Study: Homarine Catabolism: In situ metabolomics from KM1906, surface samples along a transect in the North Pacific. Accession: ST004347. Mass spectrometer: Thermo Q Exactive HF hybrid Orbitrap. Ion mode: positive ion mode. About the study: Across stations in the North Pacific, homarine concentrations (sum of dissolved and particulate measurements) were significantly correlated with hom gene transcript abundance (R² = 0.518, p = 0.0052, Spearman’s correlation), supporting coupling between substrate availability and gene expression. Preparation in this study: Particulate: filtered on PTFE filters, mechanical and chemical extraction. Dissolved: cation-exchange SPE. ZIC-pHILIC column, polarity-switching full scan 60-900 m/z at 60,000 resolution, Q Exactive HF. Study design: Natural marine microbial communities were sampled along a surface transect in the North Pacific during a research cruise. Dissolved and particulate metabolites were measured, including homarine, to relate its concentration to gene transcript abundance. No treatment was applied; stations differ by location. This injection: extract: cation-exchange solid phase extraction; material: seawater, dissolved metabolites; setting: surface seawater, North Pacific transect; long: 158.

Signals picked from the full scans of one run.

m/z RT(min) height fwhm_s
124.097 2.67 3.1e4 22
314.186 2.69 6.4e4 47
202.975 2.69 3.0e4 15
360.248 2.70 2.7e4 43
179.064 2.70 1.7e4 24
136.112 2.72 1.8e4 33
198.066 2.73 1.9e4 18
181.123 2.75 2.1e4 108
86.085 2.76 2.0e4 16
140.071 2.76 1.8e4 35
192.096 2.78 3.2e4 53
382.878 2.78 2.1e4 61
422.870 2.78 1.8e4 21
111.081 2.78 1.7e4 7
69.046 2.80 8.4e4 15
155.045 2.80 2.1e4 11
227.201 2.80 1.7e4 13
460.270 2.86 1.7e4 26
198.066 2.87 2.3e4 8
218.212 2.87 2.2e4 57
493.328 2.87 2.1e4 70
251.223 2.87 2.0e4 15
367.095 2.89 4.2e4 29
184.061 2.89 3.5e4 24
236.074 2.91 3.4e4 35
193.095 2.91 2.0e4 30
91.051 2.91 1.9e4 25
186.149 2.91 1.8e4 29
100.113 2.92 1.2e5 15
359.243 2.92 5.5e4 48
280.046 2.92 3.0e4 20
153.058 2.92 2.9e4 21
389.090 2.92 2.4e4 17
181.097 2.92 1.8e4 45
131.076 2.94 8.3e4 24
191.013 2.94 2.8e4 18
148.097 2.94 2.1e4 29
324.217 2.95 3.8e4 14
235.081 2.95 3.4e4 38
315.191 2.95 2.9e4 31
197.021 2.95 2.6e4 21
356.280 2.95 2.2e4 43
497.970 2.95 2.0e4 81
186.186 2.95 1.8e4 9
212.165 2.97 1.7e4 41
339.089 3.00 2.1e4 18
198.149 3.00 1.8e4 21
334.311 3.00 1.8e4 23
305.107 3.00 1.8e4 7
226.053 3.00 1.7e4 25
232.096 3.02 2.2e4 11
185.945 3.02 2.1e4 9
319.055 3.02 1.9e4 27
123.117 3.02 1.9e4 84
168.158 3.03 2.2e4 41
259.022 3.03 2.1e4 24
262.238 3.06 1.7e4 20
162.055 3.08 8.0e4 25
101.080 3.09 1.9e4 31
246.243 3.09 1.8e4 41
213.160 3.11 1.8e4 14
186.149 3.17 2.0e4 10
215.045 3.19 2.3e4 74
165.139 3.19 1.9e4 19
318.301 3.22 2.3e4 65
172.040 3.24 2.6e4 41
680.481 3.24 2.4e4 18
456.884 3.25 1.8e4 68
399.395 3.28 1.8e4 16
340.349 3.30 1.9e4 57
478.866 3.31 3.0e4 98
156.045 3.31 2.3e4 27
121.053 3.33 3.2e4 26
96.056 3.36 4.3e4 15
278.904 3.36 2.5e4 36
113.079 3.36 1.9e4 55
112.062 3.38 1.1e5 14
113.071 3.38 3.6e4 28
122.060 3.38 2.7e4 43
304.249 3.38 2.0e4 27
240.919 3.38 1.9e4 31
106.066 3.38 1.8e4 16
105.070 3.38 1.7e4 22
148.059 3.39 2.2e4 26
86.085 3.39 1.9e4 45
144.081 3.39 1.9e4 15
186.067 3.41 2.4e4 50
187.127 3.41 1.8e4 17
210.113 3.43 1.9e4 23
199.054 3.43 1.8e4 27
126.055 3.44 2.9e4 11
173.955 3.44 1.9e4 18
357.099 3.46 1.9e4 49
116.053 3.47 2.7e4 146
183.161 3.47 2.5e4 133
128.082 3.47 2.2e4 35
78.956 3.47 2.2e4 43
179.064 3.47 1.7e4 21
166.975 3.47 1.7e4 23
135.056 3.49 8.1e4 21
130.006 3.49 3.5e4 24
124.112 3.49 3.2e4 68
265.178 3.49 3.1e4 123
198.128 3.49 2.7e4 12
183.150 3.49 2.5e4 65
198.149 3.49 2.1e4 45
401.888 3.49 2.1e4 31
136.076 3.49 1.9e4 51
153.066 3.49 1.8e4 48
164.034 3.50 3.8e4 31
65.027 3.50 1.7e4 16
174.034 3.52 2.2e4 16
273.254 3.52 2.0e4 98
367.332 3.53 1.8e4 32
126.055 3.55 3.5e4 7
193.002 3.55 1.8e4 23
140.034 3.57 1.1e5 6
216.096 3.57 2.5e4 12
304.249 3.57 2.1e4 13
218.937 3.57 1.9e4 34
425.267 3.58 2.1e4 61
208.191 3.58 1.7e4 41
192.087 3.60 8.2e4 28
342.108 3.60 4.7e4 172
98.061 3.60 4.5e4 36
84.058 3.60 3.1e4 30
196.097 3.60 1.9e4 52
209.154 3.60 1.7e4 6
244.264 3.61 2.9e4 143
237.145 3.61 2.7e4 27
200.128 3.61 2.2e4 40
175.953 3.61 1.9e4 15
226.054 3.61 1.8e4 26
432.239 3.61 1.7e4 20
75.056 3.63 1.0e5 26
191.128 3.64 1.7e4 14
246.134 3.66 2.8e4 25
188.071 3.66 2.0e4 23
188.966 3.67 3.9e4 14
84.058 3.67 3.0e4 7
127.051 3.69 2.4e4 24
262.238 3.69 1.7e4 28
122.024 3.71 9.3e4 22
152.034 3.71 2.1e4 24
138.033 3.71 1.8e4 9
176.001 3.72 5.5e4 9
190.964 3.72 3.2e4 22
128.071 3.72 2.1e4 31
153.077 3.72 1.7e4 20
173.071 3.74 1.0e5 31
216.095 3.74 2.8e4 21
186.953 3.74 1.8e4 21
177.066 3.74 1.7e4 42
221.059 3.74 1.7e4 4
175.050 3.75 2.8e4 33
160.097 3.75 2.4e4 47
197.984 3.75 1.8e4 5
140.011 3.75 1.7e4 7
136.040 3.77 3.9e4 22
182.987 3.77 1.9e4 18
162.066 3.78 2.1e4 55
182.970 3.78 2.0e4 9
228.123 3.78 1.8e4 35
150.055 3.80 5.4e4 51
84.058 3.80 3.5e4 7
180.102 3.80 1.7e4 27
382.131 3.82 2.0e4 36
193.095 3.82 1.9e4 49
141.066 3.82 1.8e4 55
199.054 3.82 1.8e4 51
145.097 3.83 2.6e4 56
170.118 3.85 7.7e4 65
140.082 3.85 2.4e4 32
381.385 3.85 1.8e4 37
159.999 3.86 7.8e4 22
188.128 3.86 6.9e4 64
140.054 3.86 2.5e4 40
117.042 3.86 1.9e4 19
394.353 3.86 1.8e4 19
359.205 3.86 1.7e4 8
318.028 3.88 4.1e4 92
396.917 3.88 3.6e4 125
202.032 3.88 2.9e4 21
189.149 3.89 2.1e4 22
123.117 3.89 2.0e4 34
219.048 3.89 2.0e4 140
306.181 3.89 1.7e4 16
316.285 3.89 1.7e4 35
400.888 3.91 7.4e4 171
261.121 3.91 5.0e4 106
128.107 3.91 2.1e4 65
91.051 3.91 1.9e4 44
208.170 3.91 1.8e4 90
182.118 3.92 5.0e4 17
146.081 3.92 2.9e4 32
322.911 3.92 2.2e4 151
198.113 3.92 1.8e4 56
162.055 3.94 7.0e4 26
125.096 3.94 1.9e4 80
340.268 3.96 6.8e4 190
